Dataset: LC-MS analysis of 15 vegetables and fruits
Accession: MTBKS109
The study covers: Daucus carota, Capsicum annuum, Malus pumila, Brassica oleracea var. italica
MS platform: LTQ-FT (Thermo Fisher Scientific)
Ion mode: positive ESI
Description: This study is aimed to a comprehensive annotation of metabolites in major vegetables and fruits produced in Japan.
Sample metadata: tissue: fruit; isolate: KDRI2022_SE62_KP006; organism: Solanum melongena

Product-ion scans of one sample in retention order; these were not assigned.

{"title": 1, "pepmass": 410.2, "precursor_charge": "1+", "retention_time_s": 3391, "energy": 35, "x": [126.9, 144.9, 156.0, 212.7, 222.1, 230.8, 248.2, 248.9, 266.1, 271.0, 275.3, 293.2, 295.4, 329.4, 342.5, 356.7, 364.3, 365.3, 374.9, 391.6, 392.4, 393.3], "I": [15.9, 6.5, 2.5, 9.9, 3.4, 67.3, 34.7, 68.4, 19.8, 5.7, 2.0, 11.9, 2.0, 2.2, 1.9, 61.7, 10.6, 2.0, 49.1, 16.7, 100.0, 14.4]}

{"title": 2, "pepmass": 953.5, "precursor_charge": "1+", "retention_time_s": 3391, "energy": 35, "x": [311.1, 329.3, 337.1, 377.4, 395.4, 413.3, 455.3, 505.0, 565.2, 575.3, 670.6, 711.6, 721.5, 761.3, 798.1, 806.9, 834.5, 891.5, 908.5, 909.6, 934.6, 935.5], "I": [5.0, 3.9, 3.4, 27.0, 49.1, 83.8, 10.5, 5.4, 8.4, 3.6, 3.9, 3.3, 39.8, 3.7, 3.1, 4.5, 4.4, 5.0, 5.1, 9.8, 18.2, 100.0]}

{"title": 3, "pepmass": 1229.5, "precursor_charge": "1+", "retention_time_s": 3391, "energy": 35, "x": [595.4, 611.2, 612.4, 613.3, 739.4, 757.2, 773.1, 774.3, 775.3, 919.3, 937.2, 1065.7, 1066.5, 1067.3], "I": [3.6, 7.6, 10.4, 100.0, 1.4, 2.9, 4.4, 8.0, 41.4, 1.0, 3.2, 11.4, 22.4, 78.8]}

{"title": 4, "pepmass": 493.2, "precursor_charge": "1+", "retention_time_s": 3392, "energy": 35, "x": [180.9, 195.0, 198.9, 203.0, 213.1, 227.0, 231.0, 255.1, 257.1, 259.1, 273.2, 283.1, 293.2, 301.1, 319.1, 321.2, 447.2, 457.2, 474.5, 475.3, 484.3], "I": [1.0, 1.0, 1.9, 5.1, 1.7, 2.0, 2.7, 25.0, 2.4, 3.4, 20.1, 10.1, 1.3, 100.0, 16.7, 1.0, 2.8, 5.6, 2.1, 22.9, 4.7]}

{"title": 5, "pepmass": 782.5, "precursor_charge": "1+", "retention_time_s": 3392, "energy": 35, "x": [222.1, 471.0, 472.4, 473.4, 530.4, 531.4, 532.4, 544.3, 561.4, 601.4, 602.4, 619.4, 620.4, 693.6, 711.3, 736.5, 745.8, 746.5, 763.5, 764.5, 765.5, 766.4], "I": [6.9, 8.7, 15.4, 36.1, 100.0, 22.8, 10.6, 6.7, 17.3, 7.0, 5.1, 6.4, 5.4, 3.7, 3.0, 6.5, 3.4, 18.1, 20.5, 76.4, 43.3, 4.3]}

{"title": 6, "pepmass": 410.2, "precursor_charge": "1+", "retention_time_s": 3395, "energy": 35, "x": [126.9, 145.0, 212.4, 213.0, 230.9, 248.3, 249.0, 265.9, 271.0, 281.3, 290.2, 293.3, 328.3, 337.9, 342.8, 356.8, 360.3, 367.7, 375.0, 391.3, 392.3, 393.2], "I": [21.8, 8.9, 6.3, 13.0, 100.0, 37.8, 96.8, 25.1, 2.7, 2.3, 3.1, 7.3, 2.2, 2.7, 5.2, 95.7, 3.8, 3.0, 78.8, 11.7, 74.4, 17.8]}

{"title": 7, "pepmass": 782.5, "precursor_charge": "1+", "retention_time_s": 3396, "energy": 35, "x": [222.1, 471.2, 472.4, 473.3, 530.3, 531.4, 532.4, 544.4, 561.4, 562.5, 584.4, 601.4, 602.6, 603.5, 618.5, 692.4, 736.4, 746.4, 763.4, 764.5, 765.5, 766.6], "I": [9.7, 14.5, 14.8, 50.2, 82.5, 18.2, 10.7, 10.7, 29.5, 3.5, 3.6, 7.6, 3.8, 3.2, 4.2, 4.4, 11.2, 25.1, 19.0, 100.0, 54.4, 4.7]}

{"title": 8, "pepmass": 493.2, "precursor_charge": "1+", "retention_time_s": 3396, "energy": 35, "x": [181.0, 189.0, 198.0, 199.1, 203.1, 213.0, 227.2, 231.0, 255.1, 259.2, 273.2, 282.6, 283.2, 293.2, 301.1, 319.1, 447.2, 448.8, 449.4, 457.2, 475.1, 484.2], "I": [2.3, 1.3, 1.2, 3.2, 3.0, 1.9, 1.5, 3.9, 25.0, 1.8, 16.6, 1.3, 6.3, 2.0, 100.0, 16.3, 1.9, 1.1, 1.1, 3.9, 26.0, 2.4]}

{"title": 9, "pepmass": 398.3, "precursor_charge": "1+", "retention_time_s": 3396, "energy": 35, "x": [147.0, 161.1, 165.0, 208.2, 232.1, 236.0, 241.1, 249.2, 250.1, 258.3, 259.2, 268.1, 277.2, 286.1, 287.1, 294.1, 295.2, 312.1, 344.3, 362.3, 380.3, 381.3], "I": [2.6, 2.2, 2.1, 9.7, 6.8, 2.6, 3.2, 1.9, 4.1, 2.7, 12.1, 3.6, 19.6, 10.5, 4.6, 7.0, 2.3, 16.1, 5.6, 51.6, 100.0, 3.4]}

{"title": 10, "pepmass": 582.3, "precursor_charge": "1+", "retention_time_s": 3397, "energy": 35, "x": [275.3, 290.2, 293.3, 297.3, 309.2, 315.2, 332.2, 350.1, 357.2, 386.5, 404.4, 418.0, 435.2, 436.2, 453.2, 462.3, 489.3, 507.3, 546.2, 563.6, 564.3, 565.2], "I": [3.8, 2.4, 2.2, 2.8, 5.9, 2.1, 3.2, 1.7, 2.5, 1.9, 17.5, 5.2, 68.1, 2.0, 100.0, 2.0, 4.2, 25.3, 2.1, 7.0, 32.2, 1.7]}

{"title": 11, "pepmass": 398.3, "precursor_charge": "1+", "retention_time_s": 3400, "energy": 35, "x": [146.9, 161.0, 165.0, 208.1, 222.2, 231.2, 232.2, 236.1, 241.1, 249.3, 250.2, 258.2, 259.2, 268.1, 277.2, 286.1, 287.2, 294.3, 312.3, 344.4, 362.3, 380.3], "I": [2.2, 1.9, 1.9, 9.8, 1.9, 2.2, 7.6, 2.2, 2.9, 2.6, 6.0, 2.2, 11.8, 4.8, 18.8, 10.7, 4.4, 5.9, 18.0, 7.4, 52.7, 100.0]}

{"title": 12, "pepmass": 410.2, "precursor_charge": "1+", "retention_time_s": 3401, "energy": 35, "x": [126.8, 144.9, 156.1, 212.7, 230.9, 248.4, 249.1, 266.0, 321.9, 341.1, 350.3, 351.9, 356.8, 363.9, 375.0, 381.3, 391.3, 392.4, 393.3, 398.3, 401.0, 401.9], "I": [24.8, 11.8, 4.3, 11.9, 100.0, 52.8, 66.9, 20.3, 4.0, 3.1, 4.8, 3.9, 84.1, 4.2, 76.6, 3.1, 11.5, 72.1, 5.3, 3.6, 5.2, 3.9]}

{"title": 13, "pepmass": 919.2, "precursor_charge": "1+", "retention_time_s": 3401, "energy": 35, "x": [302.4, 303.0, 465.1, 757.2], "I": [3.1, 68.1, 23.9, 100.0]}

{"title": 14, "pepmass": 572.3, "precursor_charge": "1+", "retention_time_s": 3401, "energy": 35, "x": [212.8, 230.0, 231.0, 248.9, 253.2, 258.2, 271.1, 339.1, 356.5, 357.1, 374.8, 392.9, 409.9, 410.9, 502.3, 523.2, 526.1, 536.6, 544.7, 553.5, 554.3, 555.5], "I": [2.7, 2.3, 45.3, 10.2, 2.1, 1.8, 2.8, 2.1, 4.5, 43.5, 100.0, 23.8, 1.7, 9.0, 2.4, 2.9, 2.0, 2.7, 1.9, 3.3, 11.7, 2.2]}

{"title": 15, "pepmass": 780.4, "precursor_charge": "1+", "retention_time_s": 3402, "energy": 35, "x": [471.2, 472.4, 528.4, 530.3, 531.3, 545.4, 547.4, 588.2, 601.5, 618.5, 691.4, 692.4, 705.0, 705.6, 708.3, 709.4, 710.4, 744.5, 745.5, 762.4, 763.4, 764.5], "I": [57.7, 8.1, 6.0, 27.3, 3.4, 2.8, 3.9, 3.1, 9.9, 9.7, 22.9, 6.8, 3.2, 3.7, 2.8, 10.8, 5.8, 9.4, 4.3, 100.0, 94.4, 17.6]}

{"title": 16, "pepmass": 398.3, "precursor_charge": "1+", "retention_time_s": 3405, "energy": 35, "x": [147.0, 165.0, 208.1, 231.2, 232.1, 235.9, 241.3, 249.3, 250.2, 259.2, 268.1, 277.2, 286.1, 287.1, 294.2, 295.2, 312.3, 344.3, 352.1, 362.3, 380.3, 381.2], "I": [3.2, 2.5, 9.2, 4.4, 6.5, 3.9, 3.5, 2.4, 6.4, 12.9, 3.9, 23.7, 15.1, 5.0, 5.9, 3.5, 17.5, 7.4, 4.0, 56.3, 100.0, 3.4]}

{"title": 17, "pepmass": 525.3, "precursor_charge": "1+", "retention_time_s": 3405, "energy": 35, "x": [185.1, 209.2, 213.1, 241.2, 259.2, 275.1, 277.2, 283.2, 289.3, 301.3, 319.3, 325.3, 343.2, 349.2, 363.2, 367.1, 385.3, 439.3, 471.3, 481.4, 489.3, 507.2], "I": [9.2, 9.7, 8.6, 9.1, 19.1, 11.6, 82.1, 8.4, 18.6, 10.9, 64.8, 15.9, 10.2, 22.2, 7.8, 38.3, 32.3, 30.7, 14.8, 56.2, 59.4, 100.0]}

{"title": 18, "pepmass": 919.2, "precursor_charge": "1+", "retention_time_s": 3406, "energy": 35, "x": [303.1, 465.1, 626.9, 757.1, 900.6, 901.5], "I": [62.1, 20.8, 2.2, 100.0, 1.5, 1.0]}

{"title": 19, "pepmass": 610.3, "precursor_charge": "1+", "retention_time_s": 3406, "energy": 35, "x": [220.1, 222.1, 333.3, 358.2, 360.4, 375.4, 453.3, 454.3, 471.2, 472.4, 473.2, 521.3, 522.2, 523.2, 524.2, 535.3, 539.3, 540.2, 575.4, 592.4, 593.4, 594.4], "I": [3.5, 2.3, 3.2, 9.5, 2.3, 1.5, 3.1, 1.2, 100.0, 1.9, 2.6, 7.1, 3.3, 1.7, 3.4, 5.3, 3.9, 1.3, 1.5, 42.8, 46.5, 5.6]}

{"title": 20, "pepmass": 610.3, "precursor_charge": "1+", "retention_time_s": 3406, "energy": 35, "x": [222.0, 303.0, 360.3, 373.3, 374.3, 391.2, 472.2, 473.3, 474.4, 594.3, 595.4], "I": [6.9, 2.4, 4.2, 1.5, 2.3, 2.2, 3.8, 100.0, 1.7, 17.0, 12.5]}

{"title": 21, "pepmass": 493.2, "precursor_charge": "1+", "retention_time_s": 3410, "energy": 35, "x": [255.4, 256.2, 273.1, 274.1, 284.1, 294.3, 301.1, 302.2, 319.1, 320.2, 402.9, 412.0, 422.4, 429.8, 448.1, 449.2, 450.2, 458.3, 464.3, 476.2, 477.4, 484.4], "I": [6.4, 9.8, 4.3, 16.6, 5.0, 3.8, 41.2, 100.0, 14.9, 41.5, 3.4, 5.3, 3.2, 6.6, 9.2, 4.5, 4.2, 6.6, 4.5, 66.1, 4.2, 6.9]}

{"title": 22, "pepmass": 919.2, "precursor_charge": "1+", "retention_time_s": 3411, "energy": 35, "x": [303.0, 447.1, 465.1, 627.1, 757.1, 900.4, 901.5], "I": [69.2, 1.3, 23.4, 2.4, 100.0, 2.4, 1.5]}

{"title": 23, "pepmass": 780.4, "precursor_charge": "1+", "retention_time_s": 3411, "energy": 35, "x": [471.2, 472.3, 485.3, 528.4, 530.3, 547.5, 570.1, 588.4, 590.4, 601.4, 608.2, 618.3, 691.4, 692.5, 705.5, 709.5, 744.5, 745.6, 761.5, 762.4, 763.4, 764.5], "I": [86.3, 8.9, 2.8, 4.1, 28.8, 3.0, 3.6, 3.9, 2.8, 9.2, 3.6, 11.1, 13.5, 9.1, 4.8, 6.7, 20.5, 3.2, 10.0, 100.0, 73.6, 16.8]}

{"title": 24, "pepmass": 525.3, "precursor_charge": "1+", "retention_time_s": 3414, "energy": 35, "x": [173.1, 211.1, 223.1, 259.2, 265.1, 277.1, 289.4, 295.1, 301.3, 319.2, 325.4, 343.4, 349.2, 367.2, 385.3, 403.3, 439.3, 445.3, 471.2, 481.3, 489.2, 507.2], "I": [7.0, 11.6, 7.6, 24.5, 9.3, 100.0, 12.5, 12.7, 21.7, 65.4, 11.4, 8.5, 6.8, 38.6, 18.2, 11.0, 25.5, 8.8, 8.9, 52.6, 56.8, 68.1]}

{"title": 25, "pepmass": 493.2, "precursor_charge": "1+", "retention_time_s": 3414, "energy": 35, "x": [165.0, 185.1, 207.9, 248.2, 255.1, 256.2, 258.0, 274.2, 283.0, 284.0, 292.3, 301.1, 302.2, 319.1, 320.1, 353.8, 457.6, 470.8, 475.6, 476.2, 485.2, 486.2], "I": [5.7, 3.3, 3.9, 3.8, 8.1, 7.5, 4.4, 4.3, 3.8, 11.3, 6.2, 59.7, 100.0, 18.2, 34.3, 4.7, 8.1, 5.7, 17.6, 33.3, 15.0, 3.6]}

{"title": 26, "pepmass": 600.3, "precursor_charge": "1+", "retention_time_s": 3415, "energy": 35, "x": [350.3, 368.2, 371.2, 453.2, 471.2, 525.3, 582.1], "I": [2.6, 5.2, 1.8, 100.0, 7.5, 1.3, 1.9]}

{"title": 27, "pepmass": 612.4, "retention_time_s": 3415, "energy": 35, "x": [222.1, 303.2, 360.2, 374.2, 391.3, 472.0, 473.2, 474.3, 593.8, 594.4, 595.5], "I": [4.4, 2.2, 3.1, 2.1, 1.4, 4.1, 100.0, 2.8, 1.5, 11.5, 4.9]}

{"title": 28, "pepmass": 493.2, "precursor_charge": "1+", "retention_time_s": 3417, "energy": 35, "x": [147.0, 165.0, 200.9, 231.1, 255.2, 257.0, 259.3, 273.1, 283.2, 290.9, 293.1, 301.2, 319.1, 321.1, 433.4, 447.1, 449.0, 457.2, 475.2], "I": [1.3, 3.1, 2.5, 3.3, 5.5, 1.5, 1.2, 5.6, 11.7, 1.0, 1.2, 100.0, 39.1, 6.4, 1.2, 1.0, 1.1, 3.2, 26.3]}

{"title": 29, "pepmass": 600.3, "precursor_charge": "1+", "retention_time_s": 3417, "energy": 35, "x": [350.2, 368.2, 453.2, 471.2, 582.2], "I": [2.6, 4.1, 100.0, 3.4, 1.4]}

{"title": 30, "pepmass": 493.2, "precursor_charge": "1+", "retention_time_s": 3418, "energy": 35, "x": [165.2, 165.9, 222.2, 231.2, 256.2, 260.2, 273.6, 283.0, 284.0, 301.1, 302.1, 312.5, 319.0, 320.2, 321.1, 429.3, 448.2, 458.2, 475.3, 476.3, 484.8, 485.7], "I": [2.5, 3.5, 2.3, 5.8, 5.0, 2.0, 3.4, 7.3, 9.8, 38.0, 100.0, 2.1, 13.5, 28.2, 2.9, 2.1, 2.4, 6.9, 9.5, 36.5, 5.1, 2.9]}

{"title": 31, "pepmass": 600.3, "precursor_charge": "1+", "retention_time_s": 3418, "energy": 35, "x": [351.3, 368.1, 369.2, 453.4, 454.3, 472.3, 583.2], "I": [2.2, 2.3, 3.8, 44.8, 100.0, 2.6, 2.6]}

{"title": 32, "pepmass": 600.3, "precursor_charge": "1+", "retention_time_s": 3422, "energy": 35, "x": [350.2, 368.3, 453.3, 582.3], "I": [3.4, 3.6, 100.0, 1.2]}

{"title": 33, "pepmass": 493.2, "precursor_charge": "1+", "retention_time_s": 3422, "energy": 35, "x": [165.0, 174.9, 196.3, 201.0, 229.2, 231.1, 245.3, 255.2, 257.2, 273.2, 283.2, 291.4, 292.2, 293.3, 301.2, 302.9, 319.2, 321.0, 405.3, 447.1, 457.2, 475.2], "I": [2.2, 1.3, 1.4, 1.2, 1.1, 1.5, 1.3, 6.1, 1.5, 3.5, 9.2, 1.1, 1.2, 4.4, 100.0, 1.4, 26.7, 8.2, 1.3, 2.7, 3.2, 28.5]}

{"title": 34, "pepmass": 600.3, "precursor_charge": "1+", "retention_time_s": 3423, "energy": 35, "x": [350.3, 351.3, 368.2, 369.3, 453.3, 454.3, 583.3], "I": [2.2, 2.7, 2.4, 3.0, 46.4, 100.0, 1.4]}

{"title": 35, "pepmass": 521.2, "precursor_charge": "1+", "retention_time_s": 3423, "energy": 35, "x": [245.1, 255.2, 257.2, 273.1, 291.2, 297.2, 315.3, 321.3, 327.3, 339.3, 345.1, 357.3, 359.2, 363.1, 381.3, 399.3, 435.2, 459.1, 477.3, 485.3, 503.2, 504.3], "I": [13.6, 13.3, 14.7, 65.5, 100.0, 23.6, 91.1, 14.9, 26.4, 16.9, 20.4, 30.1, 30.4, 23.4, 71.4, 19.1, 43.5, 13.4, 83.0, 57.5, 95.7, 12.3]}

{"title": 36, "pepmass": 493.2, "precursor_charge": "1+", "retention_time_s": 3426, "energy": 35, "x": [201.1, 203.1, 208.8, 237.0, 242.2, 255.1, 259.1, 273.3, 283.2, 292.5, 293.3, 301.1, 303.3, 319.1, 321.1, 374.3, 431.2, 447.2, 457.1, 460.3, 475.1, 475.9], "I": [2.1, 1.6, 1.4, 1.2, 2.4, 6.4, 2.1, 5.2, 8.5, 2.4, 4.9, 100.0, 1.7, 22.1, 6.7, 1.4, 1.6, 1.4, 4.5, 1.3, 32.3, 1.2]}

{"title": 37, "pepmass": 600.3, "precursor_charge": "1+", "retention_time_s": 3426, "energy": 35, "x": [350.3, 351.2, 368.2, 369.2, 453.3, 454.3, 583.2], "I": [1.8, 2.5, 2.0, 2.9, 45.9, 100.0, 2.0]}

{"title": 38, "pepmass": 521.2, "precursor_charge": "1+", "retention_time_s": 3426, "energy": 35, "x": [177.0, 257.2, 273.0, 291.2, 297.2, 315.2, 317.2, 319.2, 335.1, 339.3, 357.2, 359.3, 363.2, 381.2, 399.4, 417.1, 435.3, 443.2, 467.1, 477.4, 485.2, 503.2], "I": [12.0, 14.9, 34.0, 100.0, 17.7, 76.8, 8.3, 9.7, 7.9, 19.7, 14.0, 22.9, 13.5, 29.7, 14.2, 12.0, 35.7, 7.9, 12.7, 54.8, 26.1, 97.6]}

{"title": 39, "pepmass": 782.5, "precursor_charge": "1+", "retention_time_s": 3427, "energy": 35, "x": [222.0, 471.3, 472.2, 473.2, 474.4, 512.4, 530.4, 531.4, 547.4, 561.4, 601.5, 602.6, 692.4, 693.4, 710.4, 736.3, 745.7, 746.5, 763.5, 764.5, 765.5, 766.5], "I": [1.3, 4.2, 6.4, 17.7, 3.0, 2.1, 100.0, 10.2, 2.3, 5.7, 4.3, 1.5, 5.0, 4.2, 2.6, 1.7, 2.2, 4.9, 22.5, 38.1, 26.9, 2.3]}

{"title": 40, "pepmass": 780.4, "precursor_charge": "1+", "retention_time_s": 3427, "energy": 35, "x": [333.3, 470.4, 471.3, 472.4, 530.3, 601.6, 618.6, 673.4, 687.4, 691.4, 692.3, 693.5, 705.5, 706.3, 709.5, 710.5, 744.5, 745.5, 761.9, 762.5, 763.4, 764.5], "I": [2.6, 3.7, 53.4, 5.7, 21.3, 2.8, 3.6, 1.9, 2.4, 29.3, 25.4, 3.3, 9.5, 2.1, 13.1, 3.9, 11.5, 6.7, 11.8, 100.0, 95.7, 20.3]}

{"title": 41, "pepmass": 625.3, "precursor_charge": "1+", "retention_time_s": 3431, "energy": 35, "x": [460.2, 488.2, 592.4, 593.4, 607.1], "I": [4.0, 100.0, 4.7, 3.2, 1.0]}

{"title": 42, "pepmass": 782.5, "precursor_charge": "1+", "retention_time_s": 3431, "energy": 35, "x": [222.1, 471.3, 472.4, 473.4, 474.4, 512.4, 530.3, 531.4, 544.3, 561.3, 601.5, 618.4, 692.3, 693.4, 706.4, 710.5, 711.4, 745.5, 746.5, 763.4, 764.5, 765.4], "I": [1.6, 5.4, 7.9, 18.6, 2.3, 3.4, 100.0, 11.1, 3.1, 8.8, 6.6, 2.0, 5.4, 3.9, 1.6, 2.3, 1.4, 3.6, 6.5, 23.6, 53.8, 28.6]}

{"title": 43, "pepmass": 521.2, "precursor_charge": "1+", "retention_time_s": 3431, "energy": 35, "x": [175.0, 199.2, 257.2, 273.2, 285.4, 291.1, 315.3, 319.2, 327.2, 329.0, 339.2, 345.1, 359.2, 363.2, 381.2, 399.3, 417.4, 435.4, 443.1, 477.3, 485.4, 503.3], "I": [10.6, 10.6, 19.6, 36.4, 12.8, 100.0, 73.1, 9.7, 12.3, 17.6, 19.0, 9.9, 30.3, 33.8, 59.5, 18.3, 10.7, 34.2, 9.6, 38.3, 28.2, 79.2]}

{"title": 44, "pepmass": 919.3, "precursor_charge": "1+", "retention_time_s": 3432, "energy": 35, "x": [302.1, 303.0, 465.1, 627.1, 757.1], "I": [1.9, 66.3, 21.2, 1.1, 100.0]}

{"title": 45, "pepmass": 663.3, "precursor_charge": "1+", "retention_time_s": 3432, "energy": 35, "x": [267.9, 271.1, 308.1, 435.2, 453.2, 462.4, 471.1, 477.1, 491.5, 494.0, 500.2, 568.1, 576.7, 584.3, 604.5, 609.3, 619.2, 627.3, 635.3, 644.6, 645.3, 654.1], "I": [6.5, 6.4, 6.4, 31.5, 35.3, 7.7, 54.0, 7.9, 9.3, 6.8, 6.8, 6.7, 10.2, 12.4, 6.9, 8.8, 8.4, 48.6, 8.9, 26.2, 100.0, 6.5]}

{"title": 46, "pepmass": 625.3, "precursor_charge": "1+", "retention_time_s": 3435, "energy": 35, "x": [364.1, 460.3, 488.1, 592.4, 593.4], "I": [1.0, 3.3, 100.0, 4.2, 2.6]}

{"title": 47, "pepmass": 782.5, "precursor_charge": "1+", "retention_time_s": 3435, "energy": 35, "x": [222.1, 471.2, 472.4, 473.3, 474.3, 530.3, 531.5, 532.5, 544.4, 561.4, 601.4, 602.5, 619.5, 692.4, 693.5, 710.4, 711.5, 746.5, 763.6, 764.5, 765.5, 766.5], "I": [3.3, 9.6, 14.5, 34.7, 3.8, 100.0, 26.0, 4.3, 2.6, 12.2, 6.2, 6.0, 4.3, 6.5, 5.9, 3.7, 2.5, 5.9, 36.8, 70.2, 32.3, 2.9]}

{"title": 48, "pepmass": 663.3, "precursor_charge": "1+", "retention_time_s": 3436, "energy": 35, "x": [235.8, 239.0, 351.9, 399.4, 415.4, 417.4, 427.1, 453.2, 463.0, 471.3, 488.2, 542.8, 563.4, 591.1, 604.9, 617.4, 627.2, 628.9, 633.9, 644.4, 645.2, 646.0], "I": [5.9, 6.0, 8.0, 7.6, 8.0, 5.6, 8.5, 27.0, 6.3, 37.5, 5.2, 7.5, 8.3, 9.2, 8.5, 13.3, 26.2, 6.6, 5.2, 53.3, 100.0, 10.7]}

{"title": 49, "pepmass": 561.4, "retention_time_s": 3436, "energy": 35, "x": [191.9, 250.6, 251.3, 252.1, 275.3, 291.3, 293.2, 389.3, 419.3, 437.3, 448.4, 449.2, 455.2, 473.2, 502.4, 503.5, 517.2, 524.4, 525.4, 542.5, 543.4, 544.4], "I": [1.8, 1.8, 6.5, 2.2, 5.6, 2.1, 100.0, 1.8, 4.0, 10.7, 11.0, 1.7, 20.6, 2.1, 50.8, 10.2, 6.7, 3.1, 3.4, 14.1, 22.2, 27.6]}

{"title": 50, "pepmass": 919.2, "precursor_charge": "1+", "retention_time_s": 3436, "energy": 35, "x": [257.1, 303.0, 344.8, 447.3, 465.1, 595.2, 611.2, 627.1, 756.5, 757.2, 900.8], "I": [1.1, 81.8, 1.3, 1.2, 27.1, 1.2, 1.1, 2.8, 9.4, 100.0, 1.2]}

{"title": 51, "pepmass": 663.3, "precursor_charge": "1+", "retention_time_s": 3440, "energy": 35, "x": [346.9, 377.6, 391.1, 427.2, 435.4, 453.0, 471.2, 516.3, 525.7, 554.5, 556.1, 581.8, 585.4, 607.3, 617.1, 627.0, 641.1, 644.5, 645.2, 646.3, 653.7, 654.4], "I": [8.4, 7.2, 6.3, 6.6, 20.9, 40.5, 34.4, 10.1, 7.2, 8.0, 6.5, 6.3, 6.3, 7.9, 7.2, 53.9, 16.8, 23.4, 100.0, 28.5, 12.6, 11.1]}

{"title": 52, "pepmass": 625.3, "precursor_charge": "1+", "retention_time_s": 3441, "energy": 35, "x": [460.3, 488.1, 592.4, 593.4], "I": [3.4, 100.0, 5.9, 4.2]}

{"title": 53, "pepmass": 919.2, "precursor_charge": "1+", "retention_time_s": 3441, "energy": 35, "x": [303.0, 465.0, 610.4, 757.0, 886.0, 901.4], "I": [63.9, 25.6, 1.3, 100.0, 1.1, 1.7]}

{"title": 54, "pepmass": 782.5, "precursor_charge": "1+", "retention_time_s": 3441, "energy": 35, "x": [222.1, 472.3, 473.3, 474.3, 512.4, 530.4, 531.4, 532.4, 543.5, 544.4, 545.3, 561.4, 562.5, 601.3, 602.3, 618.5, 738.4, 746.5, 747.4, 764.5, 765.4, 766.5], "I": [8.2, 3.9, 58.0, 27.9, 3.5, 100.0, 46.4, 4.5, 3.1, 7.5, 3.0, 38.0, 14.7, 4.7, 4.1, 5.4, 6.6, 4.0, 4.5, 33.7, 60.1, 27.8]}

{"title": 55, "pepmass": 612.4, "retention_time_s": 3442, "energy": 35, "x": [222.0, 360.3, 473.3, 474.2, 594.4, 595.3], "I": [1.3, 4.8, 100.0, 1.7, 6.9, 2.0]}

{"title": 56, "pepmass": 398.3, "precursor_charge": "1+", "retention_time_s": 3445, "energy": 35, "x": [259.3, 277.2, 294.5, 295.3, 296.2, 312.2, 344.3, 362.2, 380.3, 381.1], "I": [3.9, 22.8, 2.6, 11.3, 1.8, 1.5, 4.9, 10.9, 100.0, 1.2]}

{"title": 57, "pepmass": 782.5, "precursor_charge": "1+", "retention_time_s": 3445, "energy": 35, "x": [222.1, 293.3, 471.3, 472.5, 473.3, 474.3, 526.4, 530.3, 531.3, 532.4, 543.3, 544.4, 545.4, 561.4, 562.4, 601.4, 738.3, 746.5, 747.6, 764.5, 765.5, 766.4], "I": [15.0, 5.6, 4.5, 9.7, 79.2, 32.6, 6.5, 100.0, 37.4, 6.2, 5.0, 17.4, 9.4, 85.9, 32.3, 8.8, 5.5, 7.4, 5.8, 58.6, 95.6, 30.6]}

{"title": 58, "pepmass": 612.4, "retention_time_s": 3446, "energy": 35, "x": [222.0, 251.2, 360.3, 473.3, 474.4, 594.3, 595.4], "I": [1.1, 1.1, 4.5, 100.0, 1.7, 4.9, 2.1]}

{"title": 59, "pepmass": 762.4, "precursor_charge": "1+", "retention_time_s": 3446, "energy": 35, "x": [333.3, 453.3, 454.3, 455.5, 469.4, 470.2, 471.2, 472.4, 512.5, 600.4, 657.4, 673.5, 674.3, 675.6, 687.4, 691.4, 692.6, 726.5, 727.6, 744.4, 745.4, 746.5], "I": [1.7, 1.4, 1.2, 1.3, 2.9, 6.4, 7.4, 3.6, 3.8, 1.6, 2.3, 8.1, 5.1, 2.6, 3.1, 7.1, 1.6, 5.4, 4.5, 97.9, 100.0, 14.5]}

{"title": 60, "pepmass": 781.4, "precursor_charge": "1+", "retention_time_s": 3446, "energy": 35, "x": [471.2, 472.3, 529.8, 530.4, 531.3, 544.3, 547.3, 561.4, 601.4, 618.5, 619.5, 691.4, 692.4, 705.5, 709.4, 710.5, 744.7, 745.5, 762.4, 763.5, 764.4, 765.5], "I": [39.0, 14.4, 6.9, 43.4, 10.5, 7.4, 7.0, 16.6, 10.7, 14.1, 6.5, 14.5, 11.3, 5.5, 8.2, 5.5, 6.8, 6.3, 64.9, 100.0, 48.1, 13.6]}
